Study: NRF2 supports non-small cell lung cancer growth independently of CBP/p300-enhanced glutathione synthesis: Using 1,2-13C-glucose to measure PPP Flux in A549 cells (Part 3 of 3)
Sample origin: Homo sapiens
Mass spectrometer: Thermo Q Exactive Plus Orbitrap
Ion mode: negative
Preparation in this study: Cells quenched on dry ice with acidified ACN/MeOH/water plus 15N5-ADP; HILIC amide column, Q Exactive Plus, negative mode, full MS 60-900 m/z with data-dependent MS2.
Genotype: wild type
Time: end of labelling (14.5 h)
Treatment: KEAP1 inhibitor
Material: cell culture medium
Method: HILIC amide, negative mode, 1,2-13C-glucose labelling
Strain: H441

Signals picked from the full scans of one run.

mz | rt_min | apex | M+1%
219.006 | 3.66 | 2.5e5 | -
141.010 | 3.66 | 2.1e5 | -
60.019 | 3.67 | 2.5e5 | -
116.923 | 3.67 | 1.1e5 | -
147.962 | 3.67 | 8.5e4 | -
143.020 | 3.67 | 3.1e5 | -
193.013 | 3.67 | 8.0e4 | -
170.045 | 3.68 | 9.0e4 | -
140.985 | 3.68 | 2.9e5 | -
116.933 | 3.69 | 2.7e5 | -
158.008 | 3.69 | 7.4e4 | -
140.962 | 3.69 | 2.5e5 | -
141.020 | 3.69 | 2.3e5 | -
248.846 | 3.69 | 1.9e5 | -
283.028 | 3.69 | 1.3e5 | -
112.039 | 3.69 | 1.2e5 | -
149.944 | 3.69 | 1.2e5 | -
434.051 | 3.69 | 9.5e4 | -
141.023 | 3.69 | 9.2e4 | -
216.899 | 3.69 | 8.6e4 | -
94.979 | 3.70 | 8.4e5 | -
125.899 | 3.70 | 1.7e5 | -
225.185 | 3.70 | 7.9e4 | -
141.029 | 3.70 | 7.7e4 | -
141.010 | 3.70 | 2.0e5 | -
217.011 | 3.70 | 1.8e5 | -
159.029 | 3.70 | 1.7e5 | -
284.056 | 3.70 | 1.5e5 | -
234.921 | 3.70 | 9.6e4 | -
339.327 | 3.70 | 7.7e4 | -
124.039 | 3.70 | 7.3e4 | -
301.035 | 3.70 | 7.3e4 | -
117.018 | 3.71 | 1.1e6 | -
147.945 | 3.71 | 2.1e5 | -
346.551 | 3.71 | 8.3e4 | -
223.019 | 3.71 | 6.4e5 | -
128.003 | 3.71 | 1.2e5 | -
155.946 | 3.71 | 1.1e5 | -
294.982 | 3.71 | 7.9e4 | -
121.028 | 3.72 | 7.4e5 | -
134.046 | 3.72 | 4.7e5 | -
146.907 | 3.72 | 2.3e5 | -
363.057 | 3.72 | 1.3e5 | 51
102.055 | 3.72 | 7.3e4 | -
137.026 | 3.72 | 9.2e4 | -
239.201 | 3.72 | 8.4e4 | -
305.023 | 3.73 | 2.4e5 | -
121.039 | 3.73 | 9.6e4 | -
159.102 | 3.73 | 7.7e4 | -
193.921 | 3.73 | 7.3e4 | -
99.019 | 3.73 | 9.4e4 | -
117.018 | 3.74 | 1.2e6 | -
415.075 | 3.74 | 1.9e5 | -
355.065 | 3.74 | 1.7e5 | -
448.078 | 3.74 | 1.1e5 | -
60.014 | 3.74 | 9.5e4 | -
122.023 | 3.74 | 9.1e4 | -
189.050 | 3.75 | 2.7e5 | -
125.899 | 3.75 | 2.0e5 | -
446.099 | 3.75 | 1.1e5 | -
415.577 | 3.75 | 1.3e5 | -
173.045 | 3.76 | 9.5e5 | 8
327.057 | 3.76 | 1.7e5 | -
269.212 | 3.76 | 8.3e4 | -
118.926 | 3.76 | 5.1e5 | -
159.065 | 3.77 | 2.0e5 | -
178.842 | 3.77 | 7.6e4 | -
188.056 | 3.77 | 2.8e5 | -
117.018 | 3.78 | 1.2e6 | -
141.010 | 3.78 | 2.0e5 | -
155.107 | 3.78 | 8.8e4 | -
121.039 | 3.78 | 8.2e4 | -
82.040 | 3.78 | 8.2e4 | -
95.980 | 3.78 | 7.8e4 | -
61.972 | 3.79 | 1.7e5 | -
152.985 | 3.79 | 8.5e4 | -
62.003 | 3.80 | 2.2e5 | -
224.877 | 3.80 | 1.1e5 | -
116.933 | 3.80 | 3.0e5 | -
141.070 | 3.80 | 2.4e5 | -
249.100 | 3.80 | 1.8e5 | -
355.557 | 3.80 | 9.0e4 | -
187.060 | 3.80 | 1.5e5 | -
291.007 | 3.80 | 7.6e4 | -
141.010 | 3.81 | 2.1e5 | -
122.032 | 3.81 | 7.6e4 | -
350.067 | 3.81 | 8.7e4 | -
346.260 | 3.82 | 9.6e4 | -
387.026 | 3.82 | 1.2e5 | -
420.072 | 3.83 | 2.6e5 | -
146.053 | 3.83 | 8.4e4 | -
125.899 | 3.83 | 2.5e5 | -
122.023 | 3.83 | 7.4e4 | -
299.056 | 3.84 | 3.7e5 | -
140.961 | 3.84 | 2.2e5 | -
248.846 | 3.84 | 1.7e5 | -
216.899 | 3.84 | 8.3e4 | -
145.049 | 3.84 | 1.1e6 | -
115.002 | 3.84 | 3.0e5 | -
61.971 | 3.84 | 2.0e5 | -
137.026 | 3.84 | 8.8e4 | -
141.054 | 3.84 | 8.1e4 | -
297.243 | 3.84 | 7.9e4 | -
61.001 | 3.84 | 7.7e4 | -
103.955 | 3.85 | 8.9e4 | -
421.076 | 3.85 | 7.7e4 | -
99.007 | 3.85 | 8.2e5 | -
225.185 | 3.85 | 8.5e4 | -
201.996 | 3.86 | 2.2e5 | -
290.984 | 3.86 | 1.2e5 | -
222.968 | 3.86 | 7.4e4 | -
302.055 | 3.86 | 2.4e5 | -
216.944 | 3.86 | 1.7e5 | -
355.081 | 3.86 | 1.0e5 | -
253.217 | 3.86 | 8.2e4 | -
425.123 | 3.87 | 2.9e5 | -
60.019 | 3.87 | 2.7e5 | -
303.013 | 3.87 | 9.3e4 | -
469.160 | 3.87 | 9.0e4 | -
300.059 | 3.87 | 8.3e4 | -
316.024 | 3.87 | 1.1e6 | 13
298.102 | 3.87 | 7.7e5 | 13
134.893 | 3.87 | 4.2e5 | -
198.088 | 3.87 | 3.4e5 | -
433.205 | 3.87 | 3.2e5 | -
172.108 | 3.87 | 2.6e5 | -
455.187 | 3.87 | 2.1e5 | -
141.022 | 3.87 | 1.6e5 | -
432.111 | 3.87 | 1.4e5 | -
175.060 | 3.87 | 1.2e5 | -
189.076 | 3.87 | 1.2e5 | -
208.028 | 3.87 | 1.0e5 | -
425.049 | 3.87 | 7.4e4 | -
301.076 | 3.87 | 1.1e6 | 8
279.094 | 3.87 | 9.7e5 | 11
390.064 | 3.87 | 5.5e5 | 14
154.097 | 3.87 | 4.4e5 | -
161.045 | 3.87 | 3.8e5 | -
348.042 | 3.87 | 2.7e5 | -
119.025 | 3.87 | 2.1e5 | -
141.070 | 3.87 | 2.0e5 | -
185.117 | 3.87 | 1.9e5 | -
327.086 | 3.87 | 1.8e5 | -
369.097 | 3.87 | 1.5e5 | -
238.080 | 3.87 | 1.1e5 | -
179.056 | 3.87 | 1.1e5 | -
402.100 | 3.87 | 9.3e4 | -
279.997 | 3.87 | 7.6e4 | -
384.097 | 3.87 | 7.3e4 | -
278.000 | 3.88 | 8.6e5 | -
330.032 | 3.88 | 5.7e5 | 15
398.123 | 3.88 | 3.8e5 | -
217.096 | 3.88 | 3.5e5 | -
374.088 | 3.88 | 3.2e5 | -
380.105 | 3.88 | 1.7e5 | -
60.031 | 3.88 | 1.7e5 | -
325.071 | 3.88 | 9.7e4 | -
203.055 | 3.88 | 8.0e4 | -
320.047 | 3.88 | 7.7e4 | -
426.126 | 3.88 | 7.4e4 | -
328.070 | 3.88 | 1.7e5 | -
247.990 | 3.88 | 1.7e5 | -
136.891 | 3.88 | 1.2e5 | -
456.091 | 3.88 | 1.2e5 | -
364.727 | 3.88 | 1.0e5 | -
383.113 | 3.88 | 8.5e4 | -
197.118 | 3.88 | 7.9e4 | -
181.013 | 3.88 | 7.8e4 | -
234.958 | 3.88 | 7.3e4 | -
141.010 | 3.89 | 1.7e5 | -
354.086 | 3.89 | 1.5e5 | -
96.968 | 3.89 | 1.4e5 | -
144.065 | 3.89 | 8.2e4 | -
131.034 | 3.89 | 6.5e5 | -
121.040 | 3.89 | 1.8e5 | -
321.064 | 3.89 | 1.3e5 | -
399.126 | 3.89 | 9.3e4 | -
217.011 | 3.90 | 1.6e5 | -
241.050 | 3.90 | 1.4e5 | -
87.044 | 3.90 | 1.4e5 | -
347.043 | 3.90 | 9.9e4 | -
246.029 | 3.90 | 8.0e4 | -
310.036 | 3.90 | 9.4e5 | -
201.042 | 3.90 | 2.0e5 | -
95.979 | 3.90 | 1.1e5 | -
147.962 | 3.90 | 7.8e4 | -
238.950 | 3.90 | 7.6e4 | -
103.002 | 3.91 | 6.1e5 | -
435.084 | 3.91 | 3.7e5 | 27
273.883 | 3.91 | 3.3e5 | -
130.991 | 3.91 | 2.2e5 | -
141.021 | 3.91 | 2.0e5 | -
401.078 | 3.91 | 1.7e5 | -
170.042 | 3.91 | 1.4e5 | -
241.181 | 3.91 | 1.3e5 | -
418.057 | 3.91 | 1.1e5 | -
380.158 | 3.91 | 8.3e4 | -
147.029 | 3.91 | 8.2e4 | -
388.088 | 3.91 | 7.5e4 | -
208.032 | 3.91 | 2.4e5 | -
